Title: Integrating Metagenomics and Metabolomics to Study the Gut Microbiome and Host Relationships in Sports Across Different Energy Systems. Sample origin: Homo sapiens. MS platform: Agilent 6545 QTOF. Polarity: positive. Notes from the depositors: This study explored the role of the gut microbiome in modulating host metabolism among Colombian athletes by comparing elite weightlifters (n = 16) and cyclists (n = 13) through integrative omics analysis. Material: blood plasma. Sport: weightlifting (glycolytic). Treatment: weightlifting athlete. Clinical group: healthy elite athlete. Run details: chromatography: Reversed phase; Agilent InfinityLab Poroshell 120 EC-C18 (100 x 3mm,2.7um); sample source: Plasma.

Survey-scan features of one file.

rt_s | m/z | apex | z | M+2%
831 | 503.335 | 1.4e3 | - | -
832 | 456.405 | 5.9e3 | - | -
832 | 277.217 | 2.2e3 | - | -
832 | 717.557 | 2.2e3 | - | -
832 | 816.639 | 2.1e3 | 1 | -
832 | 814.571 | 1.9e3 | - | -
832 | 794.526 | 1.8e3 | - | -
832 | 158.154 | 1.7e3 | - | -
832 | 862.510 | 1.5e3 | - | -
832 | 97.101 | 1.5e3 | - | -
832 | 459.308 | 1.4e3 | - | -
832 | 478.352 | 1.4e3 | - | -
832 | 614.484 | 1.3e3 | - | -
832 | 299.258 | 1.3e3 | - | -
832 | 480.427 | 1.2e3 | - | -
833 | 507.272 | 7.0e3 | 1 | -
833 | 507.366 | 5.1e3 | - | -
833 | 133.101 | 5.0e3 | - | -
833 | 523.246 | 4.6e3 | - | -
833 | 485.320 | 2.5e3 | - | -
833 | 820.617 | 2.1e3 | - | -
833 | 337.201 | 2.1e3 | - | -
833 | 820.584 | 1.9e3 | - | -
833 | 922.468 | 1.7e3 | - | -
833 | 921.457 | 1.6e3 | - | -
833 | 597.509 | 1.3e3 | - | -
833 | 886.527 | 1.2e3 | - | -
833 | 815.693 | 1.2e3 | - | -
834 | 300.290 | 4.7e3 | - | -
834 | 732.608 | 2.9e3 | - | -
834 | 505.350 | 2.6e3 | - | -
834 | 467.372 | 2.6e3 | - | -
834 | 485.382 | 2.2e3 | 1 | -
834 | 821.589 | 1.7e3 | - | -
834 | 419.316 | 1.6e3 | - | -
834 | 338.376 | 1.4e3 | - | -
834 | 576.402 | 1.4e3 | - | -
834 | 717.590 | 1.4e3 | - | -
834 | 122.054 | 1.3e3 | - | -
834 | 587.456 | 1.3e3 | - | -
834 | 132.102 | 1.3e3 | - | -
834 | 903.491 | 1.2e3 | - | -
835 | 905.482 | 4.7e3 | - | -
835 | 880.479 | 4.5e3 | - | -
835 | 864.488 | 2.1e3 | 1 | -
835 | 448.350 | 1.9e3 | - | -
835 | 812.556 | 1.3e3 | - | -
836 | 750.499 | 2.5e3 | - | -
836 | 521.422 | 2.3e3 | - | -
836 | 62.929 | 2.2e3 | - | -
836 | 820.598 | 2.1e3 | - | -
836 | 483.369 | 1.9e3 | - | -
836 | 461.324 | 1.9e3 | - | -
836 | 449.325 | 1.8e3 | - | -
836 | 477.318 | 1.8e3 | - | -
836 | 924.488 | 1.3e3 | - | -
836 | 946.471 | 1.3e3 | - | -
837 | 249.185 | 1.6e3 | - | -
837 | 253.254 | 1.5e3 | - | -
837 | 890.522 | 1.5e3 | - | -
837 | 865.525 | 1.3e3 | - | -
837 | 617.476 | 1.3e3 | - | -
837 | 288.254 | 1.3e3 | - | -
838 | 536.408 | 5.6e3 | 1 | -
838 | 788.556 | 2.0e3 | 1 | -
838 | 534.390 | 1.9e3 | - | -
838 | 902.483 | 1.5e3 | - | -
838 | 441.298 | 1.4e3 | - | -
838 | 799.538 | 1.4e3 | - | -
838 | 765.561 | 1.2e3 | - | -
839 | 904.478 | 7.5e3 | - | -
839 | 479.372 | 4.8e3 | - | -
839 | 883.498 | 2.2e3 | - | -
839 | 824.553 | 1.9e3 | 1 | -
839 | 706.475 | 1.9e3 | - | -
839 | 473.363 | 1.7e3 | - | -
839 | 177.112 | 1.7e3 | - | -
839 | 932.501 | 1.6e3 | - | -
839 | 828.553 | 1.5e3 | - | -
839 | 909.520 | 1.5e3 | - | -
839 | 557.451 | 1.4e3 | - | -
839 | 504.344 | 1.3e3 | - | -
839 | 858.495 | 1.3e3 | - | -
839 | 896.453 | 1.3e3 | - | -
839 | 751.546 | 1.3e3 | - | -
840 | 406.330 | 2.7e3 | - | -
840 | 298.365 | 1.9e3 | - | -
840 | 733.609 | 1.8e3 | - | -
841 | 386.399 | 3.1e3 | - | -
841 | 428.337 | 3.0e3 | - | -
841 | 501.394 | 2.1e3 | - | -
841 | 631.480 | 1.4e3 | - | -
841 | 121.040 | 1.3e3 | - | -
842 | 536.166 | 2.8e3 | - | -
842 | 212.238 | 1.2e3 | - | -
843 | 69.070 | 5.0e3 | - | -
843 | 143.106 | 3.5e3 | - | -
843 | 83.086 | 2.8e3 | - | -
843 | 93.070 | 2.7e3 | - | -
843 | 543.343 | 2.6e3 | - | -
843 | 97.028 | 2.3e3 | - | -
843 | 273.186 | 2.0e3 | - | -
843 | 141.113 | 1.7e3 | - | -
843 | 572.360 | 1.6e3 | - | -
843 | 584.487 | 1.6e3 | - | -
844 | 77.039 | 7.2e3 | - | -
844 | 169.086 | 6.7e3 | - | -
844 | 217.159 | 6.2e3 | - | -
844 | 587.216 | 6.2e3 | - | -
844 | 81.070 | 5.9e3 | - | -
844 | 85.028 | 5.8e3 | - | -
844 | 87.080 | 5.8e3 | - | -
844 | 135.081 | 5.7e3 | - | -
844 | 99.081 | 5.3e3 | - | -
844 | 247.133 | 5.2e3 | - | -
844 | 251.128 | 5.1e3 | - | -
844 | 187.097 | 5.0e3 | - | -
844 | 57.070 | 4.7e3 | - | -
844 | 117.070 | 4.7e3 | - | -
844 | 333.170 | 4.6e3 | - | -
844 | 141.092 | 4.4e3 | - | -
844 | 544.363 | 4.2e3 | - | -
844 | 117.055 | 4.0e3 | - | -
844 | 103.039 | 4.0e3 | - | -
844 | 123.080 | 3.9e3 | - | -
844 | 187.112 | 3.9e3 | - | -
844 | 134.127 | 3.8e3 | - | -
844 | 57.034 | 3.7e3 | - | -
844 | 69.034 | 3.6e3 | - | -
844 | 99.044 | 3.6e3 | - | -
844 | 115.039 | 3.4e3 | - | -
844 | 255.174 | 3.3e3 | - | -
844 | 102.091 | 3.1e3 | - | -
844 | 335.186 | 3.0e3 | - | -
844 | 301.181 | 2.9e3 | - | -
844 | 67.054 | 2.9e3 | - | -
844 | 120.057 | 2.8e3 | - | -
844 | 625.395 | 2.7e3 | - | -
844 | 150.112 | 2.7e3 | - | -
844 | 91.054 | 2.6e3 | - | -
844 | 662.447 | 2.6e3 | - | -
844 | 73.028 | 2.4e3 | - | -
844 | 79.054 | 2.3e3 | - | -
844 | 117.091 | 2.3e3 | - | -
844 | 131.085 | 1.8e3 | - | -
844 | 115.075 | 1.7e3 | - | -
844 | 543.430 | 1.2e3 | - | -
844 | 574.374 | 1.2e3 | - | -
845 | 194.118 | 4.9e3 | - | -
845 | 103.075 | 3.2e3 | - | -
845 | 97.065 | 2.3e3 | - | -
845 | 118.122 | 1.6e3 | - | -
845 | 165.091 | 1.6e3 | - | -
846 | 746.567 | 5.0e3 | 1 | -
846 | 341.398 | 3.2e3 | - | -
847 | 281.051 | 7.4e3 | - | -
847 | 297.082 | 6.6e3 | - | -
847 | 225.042 | 4.5e3 | - | -
847 | 282.052 | 2.8e3 | - | -
847 | 885.501 | 2.2e3 | - | -
848 | 702.538 | 5.2e3 | 1 | -
848 | 449.363 | 5.0e3 | 1 | -
848 | 732.606 | 3.8e3 | - | -
848 | 788.668 | 2.7e3 | - | -
848 | 415.321 | 2.7e3 | - | -
848 | 618.421 | 2.4e3 | - | -
848 | 747.611 | 2.3e3 | - | -
848 | 207.174 | 1.5e3 | - | -
849 | 344.263 | 4.7e3 | - | -
849 | 118.967 | 2.1e3 | - | -
849 | 429.337 | 1.9e3 | - | -
849 | 283.264 | 1.5e3 | - | -
849 | 478.349 | 1.4e3 | - | -
849 | 730.538 | 1.3e3 | - | -
850 | 862.503 | 1.9e3 | - | -
850 | 363.312 | 1.7e3 | - | -
850 | 577.406 | 1.2e3 | - | -
851 | 121.065 | 4.8e3 | - | -
851 | 251.047 | 4.3e3 | - | -
851 | 281.153 | 3.5e3 | - | -
851 | 383.205 | 2.2e3 | - | -
851 | 574.395 | 2.0e3 | - | -
851 | 864.496 | 1.8e3 | - | -
851 | 785.712 | 1.4e3 | - | -
851 | 536.404 | 1.3e3 | - | -
852 | 465.357 | 6.3e3 | 1 | -
852 | 658.511 | 5.1e3 | 1 | -
852 | 149.045 | 4.0e3 | - | -
852 | 336.298 | 3.3e3 | - | -
852 | 575.395 | 3.2e3 | - | -
852 | 425.364 | 2.5e3 | - | -
852 | 473.324 | 1.7e3 | - | -
852 | 776.570 | 1.3e3 | - | -
852 | 726.558 | 1.2e3 | - | -
853 | 374.304 | 7.1e3 | 1 | -
853 | 225.043 | 5.9e3 | - | -
853 | 371.102 | 5.6e3 | - | -
853 | 445.121 | 4.3e3 | - | -
853 | 541.387 | 4.2e3 | - | -
853 | 788.557 | 3.4e3 | 1 | -
